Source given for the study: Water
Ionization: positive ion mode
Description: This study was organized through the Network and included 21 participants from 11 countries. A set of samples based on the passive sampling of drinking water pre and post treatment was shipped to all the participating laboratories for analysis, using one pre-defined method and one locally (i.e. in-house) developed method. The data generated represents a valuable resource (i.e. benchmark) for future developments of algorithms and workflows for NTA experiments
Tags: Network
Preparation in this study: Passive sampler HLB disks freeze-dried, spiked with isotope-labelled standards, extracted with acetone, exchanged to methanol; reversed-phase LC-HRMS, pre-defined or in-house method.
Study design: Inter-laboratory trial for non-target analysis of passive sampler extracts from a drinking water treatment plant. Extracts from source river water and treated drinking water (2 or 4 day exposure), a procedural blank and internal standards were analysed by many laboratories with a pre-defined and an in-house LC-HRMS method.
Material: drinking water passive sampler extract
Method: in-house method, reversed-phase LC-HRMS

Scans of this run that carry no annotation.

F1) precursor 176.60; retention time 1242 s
65.0376; 12
67.0285; 22
69.0436; 6
69.0459; 7
75.0245; 8
75.0257; 8
77.0378; 10
81.0442; 6
82.0530; 100
83.0526; 6
83.0552; 9
83.0578; 10
85.0401; 5
91.0521; 29
91.0561; 28
97.0386; 9
97.0414; 6
105.0668; 5
123.0797; 7
124.0880; 26
149.0152; 5
149.0221; 18

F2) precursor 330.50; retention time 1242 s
75.0257; 100
76.0285; 9
88.0568; 3
117.0722; 19
242.2237; 8
286.2187; 25
288.2291; 3
328.2597; 8

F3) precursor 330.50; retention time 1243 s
75.0266; 100
76.0244; 8
76.0305; 9
77.0263; 6
117.0748; 22
242.2229; 11
286.2178; 31
287.2257; 8
324.3298; 5
326.3856; 8
328.2562; 12
328.2664; 15

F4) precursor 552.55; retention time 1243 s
73.0459; 24
87.0428; 21
89.0586; 31
89.0652; 12
117.0916; 12
133.0848; 50
147.0667; 15
177.1124; 22
221.0862; 33
266.9959; 28
267.0074; 21
281.0558; 41
282.0570; 12
283.1786; 13
327.2016; 21
355.0691; 100
356.0585; 40
356.0718; 37
357.0706; 30
473.3367; 12
495.3759; 13
517.3710; 15

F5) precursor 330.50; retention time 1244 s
71.0872; 3
75.0268; 100
76.0271; 7
77.0228; 5
85.0998; 2
88.0540; 2
88.0619; 2
117.0750; 32
118.0737; 4
121.1016; 2
242.2295; 6
243.2382; 2
286.2011; 6
286.2226; 35
287.2185; 7
288.2330; 2
326.3702; 3
327.0764; 2
327.3877; 2
328.2637; 10
328.2765; 8

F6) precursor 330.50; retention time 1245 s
75.0256; 100
76.0258; 7
77.0216; 3
88.0540; 3
89.0628; 3
98.9794; 3
117.0720; 23
118.0754; 4
242.2300; 7
243.2233; 3
286.2232; 23
287.2191; 8
326.3760; 4
328.2593; 6

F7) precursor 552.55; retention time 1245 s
87.0431; 21
89.0588; 35
133.0835; 45
147.0603; 16
177.1127; 20
221.0825; 25
222.0882; 16
266.9987; 36
281.0540; 34
282.0504; 14
327.1945; 11
355.0724; 100
356.0671; 33
357.0580; 21
357.0686; 23
371.2316; 11
385.1853; 11
400.9795; 13
401.9744; 11
495.3799; 11
517.3847; 11

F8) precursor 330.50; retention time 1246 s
69.0717; 3
75.0245; 100
76.0260; 6
77.0205; 7
77.0267; 5
109.0995; 3
117.0524; 3
117.0737; 33
242.2325; 6
286.2211; 29
286.2426; 3
287.2171; 8
287.2338; 4
288.2243; 3
326.3738; 3
328.2597; 8

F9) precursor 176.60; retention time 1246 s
65.0375; 8
67.0284; 23
67.0550; 3
75.0244; 3
75.0268; 3
77.0377; 8
81.0427; 3
82.0516; 100
83.0550; 10
85.0374; 6
85.0413; 3
91.0519; 17
91.0546; 16
97.0384; 7
97.0412; 7
105.0695; 3
123.0779; 3
123.0811; 3
124.0862; 14
149.0202; 7
149.0236; 8
149.0288; 4

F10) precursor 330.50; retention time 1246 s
75.0256; 100
76.0271; 12
77.0253; 4
117.0629; 6
117.0720; 23
242.2321; 9
286.2231; 28
287.2191; 5
326.3810; 6
328.2746; 8

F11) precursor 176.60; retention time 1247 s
65.0375; 10
67.0273; 15
67.0296; 16
75.0244; 3
77.0378; 7
77.0402; 7
77.0427; 3
79.0539; 4
81.0428; 4
81.0453; 4
82.0516; 100
83.0538; 5
83.0577; 8
85.0387; 3
91.0561; 21
97.0385; 6
123.0781; 3
124.0863; 19
124.0895; 15
124.0958; 4
149.0186; 6
149.0221; 9

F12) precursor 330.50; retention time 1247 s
75.0269; 100
76.0235; 9
77.0217; 4
77.0279; 3
89.0603; 3
117.0722; 21
118.0755; 4
133.0820; 2
242.2347; 10
243.2258; 2
286.2188; 42
287.2195; 10
288.2196; 4
324.3207; 3
326.3714; 3
328.2649; 16

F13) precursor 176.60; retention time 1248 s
65.0375; 9
65.0398; 8
67.0284; 17
75.0280; 3
77.0377; 7
77.0402; 6
77.0426; 3
81.0440; 4
82.0515; 100
83.0550; 9
83.0576; 7
91.0533; 23
97.0398; 6
105.0709; 3
119.0460; 3
119.0506; 3
123.0779; 5
124.0861; 24
124.0893; 20
124.0971; 3
149.0235; 10
149.0269; 8

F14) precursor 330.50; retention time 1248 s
74.0416; 2
75.0256; 100
76.0271; 8
76.0320; 3
77.0241; 4
117.0720; 22
118.0830; 3
242.2297; 6
286.2227; 24
287.2140; 2
287.2235; 4
328.2563; 11

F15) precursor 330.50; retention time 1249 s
75.0266; 100
75.0474; 2
76.0257; 13
77.0239; 6
88.0565; 4
89.0640; 3
117.0718; 23
118.0766; 3
242.2294; 12
286.2224; 31
287.2160; 5
287.2255; 8
326.3700; 3
328.2610; 14

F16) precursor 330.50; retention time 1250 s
69.0703; 2
71.0846; 3
75.0254; 100
76.0257; 7
77.0214; 2
87.0416; 3
95.0820; 2
98.9834; 2
117.0733; 24
118.0690; 4
118.0766; 5
242.2272; 4
286.2177; 26
286.2272; 20
287.2232; 7
328.2662; 8

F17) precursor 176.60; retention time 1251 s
65.0374; 8
65.0408; 6
67.0295; 12
75.0267; 4
77.0376; 6
77.0401; 5
81.0452; 4
82.0527; 100
83.0549; 8
83.0575; 8
85.0412; 4
91.0505; 14
91.0532; 18
97.0341; 4
97.0383; 8
97.0425; 7
105.0708; 4
123.0794; 5
124.0845; 20
124.0876; 21
149.0234; 10
149.0320; 4

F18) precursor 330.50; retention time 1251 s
75.0267; 100
76.0221; 6
77.0228; 5
83.0845; 2
89.0574; 2
117.0719; 21
118.0752; 2
119.0721; 1
242.2297; 5
286.2228; 19
287.2092; 4
287.2259; 5
326.3730; 2
328.2742; 7

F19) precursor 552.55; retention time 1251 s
73.0280; 14
87.0456; 34
89.0587; 100
101.0600; 16
103.0721; 14
117.0918; 22
133.0882; 76
147.1011; 21
177.1144; 26
221.0759; 14
221.0906; 16
281.0418; 26
281.0560; 41
283.1693; 19
327.1915; 18
327.2068; 21
355.0639; 55
356.0693; 18
357.0681; 16
495.3949; 21
512.4102; 18
517.3679; 16

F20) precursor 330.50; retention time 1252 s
71.0836; 4
75.0268; 100
76.0259; 9
77.0241; 5
117.0629; 3
117.0736; 26
119.0676; 3
242.2298; 5
286.2206; 28
286.2373; 4
287.2118; 5
287.2261; 7
328.2668; 13

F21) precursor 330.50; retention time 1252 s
67.0549; 2
75.0267; 100
76.0245; 7
76.0294; 5
77.0215; 4
89.0601; 2
117.0627; 4
117.0734; 25
118.0737; 4
119.0674; 2
242.2208; 2
242.2318; 6
286.2250; 25
287.2186; 7
288.2235; 3
328.2613; 10

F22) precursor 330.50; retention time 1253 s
75.0255; 100
76.0246; 9
77.0203; 3
117.0735; 24
118.0738; 4
242.2232; 7
242.2342; 9
286.2206; 44
287.2189; 8
287.2261; 9
288.2142; 3
328.2540; 5
328.2668; 16

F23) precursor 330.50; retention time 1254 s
69.0681; 1
75.0256; 100
76.0271; 9
77.0216; 3
87.0470; 2
88.0540; 2
89.0615; 2
117.0720; 19
118.0707; 2
242.2275; 7
243.2340; 1
286.2156; 23
287.2259; 6
288.2165; 2
326.3730; 2
328.2589; 8

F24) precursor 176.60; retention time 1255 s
65.0377; 7
65.0399; 7
67.0274; 8
67.0309; 8
69.0460; 4
75.0233; 5
75.0258; 7
75.0282; 7
77.0379; 6
77.0404; 6
82.0517; 100
83.0527; 8
83.0565; 7
91.0548; 24
91.0616; 5
97.0372; 5
97.0414; 7
119.0494; 4
123.0798; 5
124.0865; 16
149.0257; 14
149.0308; 6

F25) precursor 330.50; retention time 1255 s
74.0406; 1
75.0258; 100
76.0236; 6
77.0218; 4
87.0433; 1
88.0556; 2
89.0644; 1
117.0754; 19
118.0710; 1
242.2195; 2
242.2305; 3
243.2304; 1
286.2213; 19
287.2221; 5
288.2246; 2
326.3741; 2
327.3891; 1
328.2625; 6

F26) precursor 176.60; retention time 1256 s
65.0375; 9
67.0284; 18
67.0354; 4
75.0256; 3
77.0390; 7
77.0427; 3
81.0453; 4
81.0695; 3
82.0529; 100
83.0564; 10
85.0400; 3
91.0533; 20
91.0560; 17
97.0385; 6
97.0413; 7
97.0440; 4
105.0695; 3
123.0765; 5
123.0827; 4
124.0800; 5
124.0878; 16
149.0237; 9

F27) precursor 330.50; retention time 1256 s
69.0693; 2
71.0860; 1
75.0256; 100
76.0247; 6
77.0217; 5
87.0458; 2
88.0541; 3
89.0576; 3
117.0721; 22
118.0754; 3
119.0707; 1
242.2192; 3
242.2301; 7
243.2300; 1
286.2209; 16
287.2169; 4
287.2241; 5
328.2672; 6

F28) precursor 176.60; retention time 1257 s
65.0377; 9
67.0286; 17
67.0413; 3
75.0258; 4
77.0367; 7
77.0391; 9
81.0417; 4
81.0468; 3
82.0518; 100
83.0527; 8
83.0552; 8
83.0604; 6
91.0548; 20
97.0373; 8
97.0414; 6
99.0555; 3
119.0509; 3
123.0782; 4
123.0814; 4
124.0849; 21
124.0881; 19
149.0240; 11

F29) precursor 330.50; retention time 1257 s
75.0258; 100
76.0248; 9
76.0297; 6
77.0230; 3
89.0564; 2
117.0739; 18
118.0787; 3
139.1094; 2
242.2262; 5
242.2372; 7
243.2349; 3
286.2191; 27
287.2318; 8
328.2652; 9
328.2780; 8

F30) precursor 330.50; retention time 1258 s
75.0255; 100
76.0257; 6
77.0202; 3
117.0719; 18
118.0752; 3
119.0736; 3
242.2230; 4
242.2318; 6
286.2227; 25
287.2283; 8
288.2164; 3
328.2589; 6
328.2691; 7

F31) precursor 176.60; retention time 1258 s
65.0386; 8
67.0284; 20
77.0376; 6
77.0401; 5
81.0452; 4
82.0528; 100
83.0537; 7
83.0563; 8
91.0532; 22
91.0559; 15
97.0356; 5
97.0384; 6
97.0425; 5
105.0694; 3
123.0763; 4
123.0826; 4
124.0845; 13
124.0877; 15
124.0908; 10
149.0149; 4
149.0218; 8
149.0269; 6

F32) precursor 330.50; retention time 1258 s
75.0267; 100
76.0197; 3
76.0258; 6
77.0228; 4
87.0404; 1
87.0456; 2
89.0588; 2
117.0735; 23
117.0826; 3
118.0753; 3
118.0829; 1
242.2210; 4
286.2206; 20
286.2420; 2
287.2141; 6
288.2166; 2
326.3681; 1
326.3910; 2
328.2667; 7
328.2769; 6

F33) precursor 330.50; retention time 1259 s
71.0823; 4
75.0254; 100
75.0315; 19
76.0245; 11
117.0749; 21
118.0706; 4
242.2231; 5
286.2204; 32
287.2211; 6
288.2188; 4
326.3807; 4
328.2563; 6
328.2691; 9

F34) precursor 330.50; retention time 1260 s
75.0243; 100
76.0258; 6
77.0216; 6
117.0644; 7
117.0720; 32
118.0753; 4
242.2277; 5
286.2159; 24
287.2143; 6
287.2262; 6
289.2258; 3
328.2695; 10

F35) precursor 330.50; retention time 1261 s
75.0255; 100
76.0233; 6
76.0295; 6
77.0228; 5
77.0290; 2
88.0553; 2
89.0561; 2
117.0643; 2
117.0720; 17
118.0722; 3
242.2233; 5
242.2320; 5
243.2297; 2
286.2254; 22
287.2190; 6
287.2285; 5
288.2047; 2
326.3682; 2
328.2643; 6

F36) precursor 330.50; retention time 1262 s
69.0715; 2
71.0871; 2
74.0404; 2
74.0452; 2
75.0255; 100
76.0270; 9
77.0240; 6
77.0327; 1
83.0845; 1
88.0592; 2
117.0719; 23
118.0707; 2
118.0798; 3
242.2275; 6
242.2407; 4
243.2296; 2
286.1942; 2
286.2204; 27
287.2212; 7
287.2379; 4
326.3781; 3
328.2666; 6

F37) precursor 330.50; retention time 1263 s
71.0872; 2
75.0256; 100
75.0317; 18
76.0246; 9
77.0216; 4
89.0588; 2
117.0736; 16
118.0707; 2
118.0799; 2
242.2211; 3
242.2343; 5
282.2754; 2
286.2135; 15
286.2206; 20
287.2238; 3
287.2310; 4
328.2515; 4
328.2694; 6

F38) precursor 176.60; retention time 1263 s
65.0374; 8
65.0408; 5
67.0272; 19
77.0376; 8
79.0526; 3
81.0427; 4
81.0465; 4
82.0528; 100
83.0498; 4
83.0537; 7
83.0563; 9
83.0601; 4
91.0532; 19
91.0613; 3
97.0384; 7
105.0695; 3
123.0826; 4
124.0846; 16
124.0878; 18
149.0168; 4
149.0202; 8
149.0254; 8

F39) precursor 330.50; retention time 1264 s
75.0243; 100
76.0246; 9
77.0228; 4
88.0606; 4
89.0588; 5
117.0736; 28
117.0843; 4
186.2245; 4
242.2192; 4
242.2324; 6
243.2279; 3
286.2210; 45
287.2242; 11
288.2171; 3
326.3814; 4
328.2648; 13
328.2903; 3

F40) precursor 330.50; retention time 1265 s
75.0256; 100
76.0284; 4
77.0229; 4
77.0254; 2
117.0706; 19
117.0737; 22
117.0798; 8
117.0828; 3
118.0755; 3
242.2302; 3
242.2346; 3
286.2163; 15
286.2211; 16
286.2425; 2
287.2099; 2
287.2146; 2
287.2194; 4
287.2338; 3
328.2571; 5
328.2648; 7
328.2699; 8
328.2801; 3

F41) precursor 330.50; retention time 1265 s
75.0244; 100
76.0247; 8
77.0179; 5
117.0721; 22
117.0797; 8
118.0754; 6
242.2322; 9
286.2184; 28
286.2279; 23
287.2096; 3
287.2191; 6
324.3279; 3
328.2644; 10

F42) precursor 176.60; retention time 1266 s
65.0376; 9
65.0410; 5
67.0274; 13
67.0297; 15
75.0245; 6
77.0354; 7
77.0391; 9
79.0528; 4
82.0517; 100
83.0539; 7
83.0565; 11
83.0590; 5
85.0401; 5
91.0521; 18
91.0548; 18
97.0386; 7
119.0493; 4
123.0782; 6
123.0813; 5
124.0864; 28
149.0204; 16
149.0238; 15

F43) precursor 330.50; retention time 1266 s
75.0257; 100
76.0248; 9
77.0205; 3
117.0723; 22
242.2216; 7
242.2325; 8
286.2188; 40
286.2474; 3
287.2219; 10
288.2173; 3
324.3309; 3
326.3765; 3
328.2547; 3
328.2649; 15

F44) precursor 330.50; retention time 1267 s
74.0418; 3
75.0245; 100
76.0260; 6
77.0218; 4
117.0738; 38
118.0741; 6
242.2283; 4
243.2392; 4
286.2237; 28
287.2245; 10
328.2676; 10

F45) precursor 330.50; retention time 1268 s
69.0703; 3
71.0811; 3
75.0254; 100
76.0257; 7
77.0202; 4
117.0718; 14
242.2384; 7
286.2227; 29
287.2210; 10
326.3755; 6
328.2639; 9
328.2792; 6

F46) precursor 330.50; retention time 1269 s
69.0740; 2
74.0429; 3
75.0257; 100
76.0259; 7
77.0229; 7
117.0721; 24
118.0769; 4
242.2253; 5
286.2156; 23
287.2164; 4
287.2235; 5
288.2141; 2
296.3380; 2
326.3730; 4
328.2512; 3
328.2589; 7
328.2742; 8

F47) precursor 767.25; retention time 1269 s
495.2596; 42
495.2753; 39
496.2646; 16
551.3188; 43
552.3327; 20
607.3930; 62
608.3842; 28
608.3981; 28
663.4548; 100
663.4948; 12
664.4579; 51
665.4473; 18
708.5125; 24
709.5190; 11

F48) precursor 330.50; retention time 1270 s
75.0256; 100
75.0317; 17
76.0259; 7
117.0736; 27
242.2298; 13
286.2182; 19
287.2261; 8
326.3758; 4
328.2667; 8

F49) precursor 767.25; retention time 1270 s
340.0498; 8
439.2062; 9
495.2726; 41
496.2651; 14
496.2776; 13
551.3259; 53
551.3591; 10
552.3233; 20
552.3365; 22
607.3936; 67
608.3917; 26
663.4592; 100
664.4550; 52
665.4626; 12
708.5095; 17
709.4860; 9
709.5048; 12

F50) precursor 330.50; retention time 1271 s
75.0254; 100
76.0244; 7
77.0227; 4
88.0565; 3
117.0703; 23
117.0840; 3
118.0751; 2
242.2274; 4
286.2203; 21
287.2235; 8
328.2665; 9
328.2768; 8

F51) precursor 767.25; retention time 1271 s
340.0548; 9
439.2060; 10
495.2600; 43
496.2713; 18
551.3292; 48
552.3265; 26
552.3398; 19
607.3936; 53
608.4056; 25
663.4482; 100
663.4991; 14
664.4550; 45
665.4517; 14
708.5208; 24
709.5086; 10

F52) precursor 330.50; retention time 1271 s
75.0255; 100
76.0257; 7
77.0215; 6
117.0719; 22
242.2298; 11
286.1991; 4
286.2182; 25
286.2301; 20
287.2237; 8
288.2238; 3
326.3911; 4
328.2668; 10

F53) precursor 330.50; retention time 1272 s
71.0848; 3
75.0256; 100
76.0259; 10
77.0204; 2
117.0705; 18
118.0738; 2
242.2275; 11
243.2384; 2
286.2227; 31
287.2187; 8
288.2260; 3
326.3806; 4
328.2639; 8

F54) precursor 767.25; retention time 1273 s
117.0903; 7
439.2028; 7
495.2690; 31
496.2646; 10
496.2803; 11
551.3287; 45
552.3360; 20
607.3895; 62
607.4277; 8
608.3946; 27
663.4548; 100
663.4948; 8
664.4615; 42
665.4509; 10
665.4836; 7
708.5125; 21
709.5190; 11

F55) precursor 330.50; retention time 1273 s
75.0254; 100
76.0269; 8
77.0227; 4
98.9807; 2
117.0642; 3
117.0719; 24
118.0675; 2
119.0674; 4
242.2253; 5
286.2133; 19
286.2252; 22
287.2260; 8
326.3807; 3
328.2615; 8

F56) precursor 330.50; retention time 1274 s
75.0242; 100
76.0220; 9
76.0294; 6
77.0214; 3
87.0403; 3
88.0578; 3
98.9807; 3
117.0704; 24
118.0752; 3
242.2299; 6
286.2184; 27
287.2143; 5
328.2645; 11

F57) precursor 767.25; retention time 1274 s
439.2008; 10
495.2640; 38
496.2658; 16
551.3235; 50
552.3308; 17
607.3912; 60
608.3789; 18
608.3928; 30
609.3987; 7
663.4567; 100
664.4526; 43
665.4565; 15
708.5071; 18
709.5099; 12

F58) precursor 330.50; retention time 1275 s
75.0256; 100
76.0259; 6
77.0192; 2
77.0241; 3
87.0444; 3
88.0620; 1
117.0736; 27
118.0678; 1
118.0754; 4
119.0661; 1
242.2258; 9
243.2345; 1
286.1972; 2
286.2210; 40
287.2194; 9
288.2243; 4
324.3358; 2
326.3738; 2
328.2571; 10
328.2647; 14

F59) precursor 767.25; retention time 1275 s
439.2040; 10
495.2705; 46
496.2567; 20
551.3370; 47
552.3244; 21
552.3376; 18
607.3914; 61
608.4034; 29
663.4533; 100
664.4601; 48
665.4567; 13
665.4749; 11
708.4847; 16
708.5035; 22
709.4951; 10

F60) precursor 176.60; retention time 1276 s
65.0376; 14
67.0296; 20
75.0245; 5
75.0281; 4
77.0366; 6
77.0403; 6
79.0552; 4
81.0441; 4
82.0517; 100
83.0500; 4
83.0564; 8
91.0534; 26
91.0602; 8
97.0372; 5
97.0414; 6
105.0711; 4
123.0813; 6
124.0864; 20
124.0911; 11
149.0239; 11
149.0273; 11
149.0325; 3

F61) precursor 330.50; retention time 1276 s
75.0245; 100
76.0210; 4
76.0247; 7
76.0284; 7
88.0568; 3
117.0692; 18
117.0768; 11
117.0799; 5
118.0710; 3
242.2216; 3
242.2326; 7
286.2069; 5
286.2141; 13
286.2189; 16
286.2260; 19
287.2220; 4
287.2316; 4
328.2574; 4
328.2625; 7
328.2676; 6
328.2727; 7
328.2778; 4

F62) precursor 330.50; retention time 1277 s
71.0812; 2
75.0256; 100
76.0258; 8
77.0228; 5
87.0418; 3
88.0593; 2
117.0721; 21
118.0708; 2
133.0884; 2
147.1014; 1
186.2149; 1
242.2280; 7
243.2345; 2
286.1901; 2
286.2187; 46
286.2426; 5
287.2219; 11
288.2292; 4
326.3790; 3
328.2674; 14

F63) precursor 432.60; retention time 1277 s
69.0681; 11
75.0256; 18
89.0589; 14
117.0721; 12
133.0852; 22
149.0237; 11
177.1110; 14
239.1447; 15
286.2211; 21
303.2995; 10
311.2884; 11
321.3074; 12
328.2700; 43
329.2700; 14
338.3411; 100
339.3486; 32
360.3229; 20
406.3362; 33
407.3405; 14
